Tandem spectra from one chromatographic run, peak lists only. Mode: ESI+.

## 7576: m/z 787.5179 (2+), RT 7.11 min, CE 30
**> 40 %** 789.524
**10–40 %** 184.073

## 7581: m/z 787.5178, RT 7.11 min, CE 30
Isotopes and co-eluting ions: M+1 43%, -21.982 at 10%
**> 40 %** 787.517
**≤ 10 %** 184.073; 124.087

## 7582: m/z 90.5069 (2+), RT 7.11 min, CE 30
**> 40 %** 44.050
**≤ 10 %** 169.073; 124.425; 102.484; 99.512; 85.833; 72.081

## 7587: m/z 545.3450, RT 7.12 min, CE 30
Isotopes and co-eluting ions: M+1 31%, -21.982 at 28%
**> 40 %** 545.342
**≤ 10 %** 307.263

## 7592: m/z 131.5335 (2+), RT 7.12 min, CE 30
**> 40 %** 111.020; 99.512; 90.507
**10–40 %** 131.534; 112.018; 88.004; 86.096; 78.999
**≤ 10 %** 138.980; 115.964; 111.522; 100.510; 100.014; 91.505; 91.009; 69.994

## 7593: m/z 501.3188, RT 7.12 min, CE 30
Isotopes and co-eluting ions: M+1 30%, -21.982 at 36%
**> 40 %** 501.317
**≤ 10 %** 307.263

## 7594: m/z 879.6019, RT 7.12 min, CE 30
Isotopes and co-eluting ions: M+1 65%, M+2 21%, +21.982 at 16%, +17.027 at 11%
**> 40 %** 879.601
**≤ 10 %** 880.050; 879.960; 879.241; 879.150

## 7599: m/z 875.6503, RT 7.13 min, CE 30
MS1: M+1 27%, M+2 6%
**> 40 %** 312.298; 311.295
**10–40 %** 133.086

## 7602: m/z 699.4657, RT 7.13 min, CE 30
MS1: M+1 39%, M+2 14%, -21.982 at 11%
**> 40 %** 699.465
**≤ 10 %** 699.785; 699.713; 699.211; 699.145

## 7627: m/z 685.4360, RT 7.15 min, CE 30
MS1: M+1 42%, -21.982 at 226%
**> 40 %** 685.435
**≤ 10 %** 282.280

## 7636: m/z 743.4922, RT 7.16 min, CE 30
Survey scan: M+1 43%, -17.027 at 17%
**> 40 %** 743.491
**≤ 10 %** 82.612

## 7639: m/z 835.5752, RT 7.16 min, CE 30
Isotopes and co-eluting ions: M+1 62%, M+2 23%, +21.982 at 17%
**> 40 %** 835.575
**≤ 10 %** 173.078

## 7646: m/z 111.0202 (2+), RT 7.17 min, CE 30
**> 40 %** 111.020; 99.512; 90.507; 78.999
**10–40 %** 115.964; 88.004; 83.997
**≤ 10 %** 138.980; 133.975; 131.533; 100.510; 100.014; 98.000; 91.505; 91.009; 79.997; 69.994

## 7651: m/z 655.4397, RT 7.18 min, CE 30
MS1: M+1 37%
**> 40 %** 655.439
**≤ 10 %** 655.728; 655.671; 655.210; 655.149

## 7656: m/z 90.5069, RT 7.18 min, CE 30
**> 40 %** 44.049
**≤ 10 %** 72.081; 47.919

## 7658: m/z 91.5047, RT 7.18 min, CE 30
**> 40 %** 76.803; 62.699; 60.342; 54.432; 51.204; 45.053

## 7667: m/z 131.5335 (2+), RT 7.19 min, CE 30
**> 40 %** 111.020; 99.512; 90.507
**10–40 %** 131.533; 112.018; 88.004; 86.096; 78.999
**≤ 10 %** 138.980; 115.964; 111.522; 100.510; 100.014; 91.505; 91.009; 69.994

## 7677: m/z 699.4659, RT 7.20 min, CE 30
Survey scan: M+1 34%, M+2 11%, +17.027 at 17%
**> 40 %** 699.465
**≤ 10 %** 89.060

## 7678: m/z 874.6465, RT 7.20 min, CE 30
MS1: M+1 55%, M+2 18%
**> 40 %** 311.294
**10–40 %** 133.086
**≤ 10 %** 312.298

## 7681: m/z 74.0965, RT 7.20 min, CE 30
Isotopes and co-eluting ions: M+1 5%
**> 40 %** 74.096
**≤ 10 %** 46.065

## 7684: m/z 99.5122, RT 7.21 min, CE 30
**> 40 %** 83.086; 82.065; 72.081; 69.033; 58.029
**10–40 %** 44.050

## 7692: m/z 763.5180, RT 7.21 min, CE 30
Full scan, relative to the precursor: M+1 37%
**> 40 %** 101.071
**10–40 %** 184.073

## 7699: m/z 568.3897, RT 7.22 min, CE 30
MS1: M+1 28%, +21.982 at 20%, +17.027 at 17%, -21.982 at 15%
**> 40 %** 568.390
**≤ 10 %** 550.554; 339.327; 284.295; 133.086; 95.086; 89.060

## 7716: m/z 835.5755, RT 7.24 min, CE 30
**> 40 %** 835.575
**≤ 10 %** 321.279; 307.263; 184.074; 173.078; 133.086; 89.060

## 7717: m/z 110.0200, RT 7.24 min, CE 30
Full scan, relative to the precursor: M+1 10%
**> 40 %** 110.020; 89.008; 88.004; 78.999; 77.999
**10–40 %** 98.014; 87.004; 83.997; 69.994; 68.993; 42.034
**≤ 10 %** 99.013; 97.010; 90.008; 82.997

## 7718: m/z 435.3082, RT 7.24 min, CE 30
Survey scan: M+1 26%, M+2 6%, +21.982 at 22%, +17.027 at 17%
**> 40 %** 435.308
**≤ 10 %** 257.226; 133.086; 97.101; 89.060; 71.085

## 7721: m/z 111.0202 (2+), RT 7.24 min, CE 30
**> 40 %** 111.020; 99.512; 90.507
**10–40 %** 115.964; 88.004; 83.997; 78.999
**≤ 10 %** 138.980; 133.974; 131.533; 100.510; 100.014; 98.000; 91.505; 91.009; 79.997; 69.994

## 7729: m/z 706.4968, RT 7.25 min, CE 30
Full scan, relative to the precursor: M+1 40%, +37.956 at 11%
**> 40 %** 551.329; 495.266
**10–40 %** 607.391; 439.204
**≤ 10 %** 663.456; 552.332; 496.269; 184.073; 89.060

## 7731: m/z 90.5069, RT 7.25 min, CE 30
**> 40 %** 44.049
**10–40 %** 72.081
**≤ 10 %** 78.999

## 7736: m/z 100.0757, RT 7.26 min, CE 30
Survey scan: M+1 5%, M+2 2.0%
**> 40 %** 100.076
**≤ 10 %** 59.060

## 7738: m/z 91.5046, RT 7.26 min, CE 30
**> 40 %** 78.963; 72.533; 54.245; 45.414; 44.219; 44.050

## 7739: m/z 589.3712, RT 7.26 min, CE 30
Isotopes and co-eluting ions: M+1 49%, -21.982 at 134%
**> 40 %** 589.367
**≤ 10 %** 574.421; 476.313; 308.125; 307.262; 306.280; 283.261; 133.086; 109.101; 95.085; 89.060; 81.070

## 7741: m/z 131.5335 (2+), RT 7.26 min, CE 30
**> 40 %** 111.020; 99.512; 90.507
**10–40 %** 112.018; 91.505; 88.004; 86.096; 78.999
**≤ 10 %** 138.980; 131.533; 115.964; 111.522; 100.510; 100.014; 91.009; 83.997; 69.994

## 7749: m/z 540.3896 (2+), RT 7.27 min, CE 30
**> 40 %** 329.248; 257.226
**10–40 %** 229.195; 161.133; 133.086
**≤ 10 %** 327.202; 258.231; 239.150; 177.112

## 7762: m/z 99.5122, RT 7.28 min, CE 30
**> 40 %** 72.081; 69.033; 58.029; 55.054
**10–40 %** 62.927

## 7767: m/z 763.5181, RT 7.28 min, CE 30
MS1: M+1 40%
**> 40 %** 101.071
**10–40 %** 184.073
**≤ 10 %** 311.294; 185.077; 89.060

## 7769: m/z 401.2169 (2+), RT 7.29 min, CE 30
**> 40 %** 352.679
**10–40 %** 373.694; 373.192; 353.180; 139.988
**≤ 10 %** 648.427; 648.287; 647.420; 459.266; 374.191; 353.678

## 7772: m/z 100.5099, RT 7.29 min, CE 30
**> 40 %** 59.060
**10–40 %** 60.044

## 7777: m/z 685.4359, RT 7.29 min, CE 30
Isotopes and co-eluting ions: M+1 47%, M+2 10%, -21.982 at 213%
**> 40 %** 685.435
**≤ 10 %** 282.280

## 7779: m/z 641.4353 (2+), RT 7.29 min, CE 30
**> 40 %** 309.279
**10–40 %** 310.283; 133.086
**≤ 10 %** 626.423; 623.618; 622.612; 177.112; 155.070

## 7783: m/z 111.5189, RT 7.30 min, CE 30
**> 40 %** 88.004; 78.999
**10–40 %** 98.000; 91.009; 89.002; 84.994; 83.997; 79.997; 69.994; 42.034
**≤ 10 %** 100.014; 93.002; 70.992

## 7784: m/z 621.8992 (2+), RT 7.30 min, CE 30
**> 40 %** 917.490; 309.279
**10–40 %** 1049.659; 1005.630; 961.521; 918.493; 310.282
**≤ 10 %** 1093.688; 1050.655; 1006.639; 962.523; 921.561; 921.057; 920.562; 829.432; 785.405; 741.385; 133.086

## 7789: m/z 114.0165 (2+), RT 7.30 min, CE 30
**> 40 %** 114.017; 102.509; 93.503; 91.001
**10–40 %** 134.530; 102.010; 101.509; 93.005; 81.995
**≤ 10 %** 144.973; 139.967; 121.957; 103.010; 92.503; 90.503; 90.001; 86.993; 80.995

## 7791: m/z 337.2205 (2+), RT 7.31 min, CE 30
**> 40 %** 95.086; 81.070
**10–40 %** 241.179; 227.163; 213.148; 123.117; 121.101; 109.101; 107.085; 97.101; 93.070; 83.086; 82.078; 79.054
**≤ 10 %** 199.132; 185.011; 135.117; 119.086

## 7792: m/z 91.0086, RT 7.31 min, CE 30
**> 40 %** 78.999; 78.992; 72.023; 70.922; 70.896; 69.073; 64.039; 57.023; 55.954; 51.991; 51.061; 48.954; 48.950; 47.899

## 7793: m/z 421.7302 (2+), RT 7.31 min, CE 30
**> 40 %** 373.192; 352.679
**10–40 %** 647.423; 373.694; 353.180; 139.988
**≤ 10 %** 648.430; 353.677

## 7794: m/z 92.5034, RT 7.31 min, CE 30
**> 40 %** 90.001; 68.130; 55.442; 53.778

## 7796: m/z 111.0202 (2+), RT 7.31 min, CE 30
**> 40 %** 111.020; 99.512; 90.507
**10–40 %** 115.964; 88.004; 83.997; 78.999
**≤ 10 %** 138.980; 133.975; 131.534; 100.510; 100.014; 98.000; 91.505; 91.008; 79.997; 69.994

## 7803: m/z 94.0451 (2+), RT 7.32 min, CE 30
**> 40 %** 94.045; 82.537; 73.532; 71.029; 62.024
**10–40 %** 83.038; 74.033
**≤ 10 %** 114.558; 82.014; 71.530; 67.022; 62.524; 53.019

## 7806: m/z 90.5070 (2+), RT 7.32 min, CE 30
**> 40 %** 154.746; 149.100; 146.195; 116.962; 99.817; 44.050

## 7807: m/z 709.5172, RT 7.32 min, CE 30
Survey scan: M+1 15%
**> 40 %** 608.395; 552.332; 551.329; 496.270; 495.266
**10–40 %** 607.392
**≤ 10 %** 664.457; 553.332; 497.271; 440.206; 439.203; 309.279; 89.060

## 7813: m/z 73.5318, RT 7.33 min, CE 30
**> 40 %** 46.065
**10–40 %** 73.532; 71.029; 62.024; 56.049
**≤ 10 %** 71.530; 57.070; 56.058; 48.909

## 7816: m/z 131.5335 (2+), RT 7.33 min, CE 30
**> 40 %** 111.020; 99.512; 90.507
**10–40 %** 78.999
**≤ 10 %** 138.980; 131.533; 115.964; 112.018; 111.522; 100.510; 91.505; 91.009; 88.004; 83.997; 69.994

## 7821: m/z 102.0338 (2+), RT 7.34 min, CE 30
**> 40 %** 81.521; 70.013; 61.007
**10–40 %** 102.034; 90.526; 79.018
**≤ 10 %** 122.547; 82.023; 70.515; 58.505; 56.965; 49.499

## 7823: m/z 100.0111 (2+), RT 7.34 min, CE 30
**> 40 %** 59.060
**10–40 %** 190.689; 174.467; 166.532; 151.074; 128.817; 124.141; 81.901; 79.412; 65.116; 60.255; 56.176; 50.248

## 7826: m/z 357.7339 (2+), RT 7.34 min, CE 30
**> 40 %** 338.174; 95.086; 81.070
**10–40 %** 564.330; 536.302; 241.180; 227.166; 199.133; 185.117; 149.133; 135.117; 123.117; 121.102; 109.101; 107.085; 97.101; 83.086; 82.078

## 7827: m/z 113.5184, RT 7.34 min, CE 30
**> 40 %** 90.001; 80.995
**10–40 %** 93.005; 91.000; 85.993; 81.995; 71.990; 42.034
**≤ 10 %** 102.010; 99.996; 94.998; 92.007; 86.993; 72.990

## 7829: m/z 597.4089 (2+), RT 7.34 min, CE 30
**> 40 %** 309.279
**10–40 %** 310.282; 133.086
**≤ 10 %** 204.102; 177.112; 155.070; 131.070

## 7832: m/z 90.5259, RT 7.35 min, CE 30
**> 40 %** 88.004; 78.999; 44.049

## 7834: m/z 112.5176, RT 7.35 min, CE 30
**> 40 %** 89.002; 84.994; 79.997
**10–40 %** 98.998; 92.006; 80.995; 70.991; 42.034
**≤ 10 %** 101.011; 94.000; 90.001; 85.993

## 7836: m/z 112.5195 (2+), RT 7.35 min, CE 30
**> 40 %** 100.510; 91.505; 79.997
**10–40 %** 117.959; 92.503; 89.002; 84.994
**≤ 10 %** 140.976; 135.970; 132.532; 112.519; 101.509; 101.011; 98.998; 92.006; 80.995; 80.498; 70.991

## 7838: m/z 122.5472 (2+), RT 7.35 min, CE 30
**> 40 %** 102.034; 81.521; 70.013; 61.007
**10–40 %** 90.526; 79.018
**≤ 10 %** 122.547; 102.536; 82.022; 70.515

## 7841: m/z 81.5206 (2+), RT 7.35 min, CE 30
**> 40 %** 81.521; 61.007; 56.965
**10–40 %** 163.010; 161.916; 115.352; 102.034; 83.227; 73.171; 70.013; 60.974; 49.499; 42.034

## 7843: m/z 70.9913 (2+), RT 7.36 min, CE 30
**> 40 %** 66.290; 64.620; 63.522; 51.057

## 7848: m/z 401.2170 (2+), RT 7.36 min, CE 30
**> 40 %** 352.678
**10–40 %** 373.694; 373.192; 353.678; 353.180; 139.988
**≤ 10 %** 648.426; 648.289; 647.421; 459.265; 374.190

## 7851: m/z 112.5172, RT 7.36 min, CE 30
**> 40 %** 89.002; 84.994; 79.997
**10–40 %** 98.998; 92.006; 80.995; 70.991; 42.034
**≤ 10 %** 101.011; 94.000; 90.001; 85.993

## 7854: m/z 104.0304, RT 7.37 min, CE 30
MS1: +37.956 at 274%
**> 40 %** 104.030; 81.014; 72.009; 63.004
**10–40 %** 60.958
**≤ 10 %** 92.024; 90.020; 84.019; 83.019; 42.034

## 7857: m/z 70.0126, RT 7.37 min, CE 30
**> 40 %** 54.190; 45.922

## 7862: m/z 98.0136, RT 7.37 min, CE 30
**> 40 %** 56.965

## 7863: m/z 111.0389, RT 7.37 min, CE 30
**> 40 %** 88.004; 78.999
**10–40 %** 98.000; 91.006; 83.997; 69.994; 42.034
**≤ 10 %** 100.012; 93.002; 89.002; 84.995; 79.997

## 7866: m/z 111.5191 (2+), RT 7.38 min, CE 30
**> 40 %** 99.512; 91.505; 90.507; 78.999
**10–40 %** 115.964; 100.510; 88.004; 83.997; 79.997
**≤ 10 %** 138.980; 133.974; 111.522; 98.000; 91.006; 89.002; 84.994; 79.498; 69.994

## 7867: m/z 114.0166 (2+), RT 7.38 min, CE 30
**> 40 %** 114.017; 102.509; 93.503; 91.001; 81.995
**10–40 %** 121.957; 102.010; 93.005; 92.503
**≤ 10 %** 139.967; 101.508; 94.005; 90.503; 90.001; 86.993; 81.498; 80.995; 72.990

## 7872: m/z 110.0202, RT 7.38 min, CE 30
**> 40 %** 89.008; 88.004; 78.999
**10–40 %** 110.020; 98.014; 83.997; 77.999; 69.994; 42.034
**≤ 10 %** 98.001; 87.004; 82.997; 68.993

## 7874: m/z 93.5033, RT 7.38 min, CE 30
**> 40 %** 71.029; 62.024
**10–40 %** 81.996; 67.022; 53.019
**≤ 10 %** 91.001; 83.038; 82.014; 74.033; 42.034

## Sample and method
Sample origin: Lacticaseibacillus casei
Instrument: Thermo Orbitrap Exploris 120
Time: 2 hours
Dose: 1.5 mM
Material: bacterial cells
Method: positive ion mode, reversed phase
Medium: MRS
Genotype: wild type
Treatment: hydrogen peroxide oxidative stress
Project: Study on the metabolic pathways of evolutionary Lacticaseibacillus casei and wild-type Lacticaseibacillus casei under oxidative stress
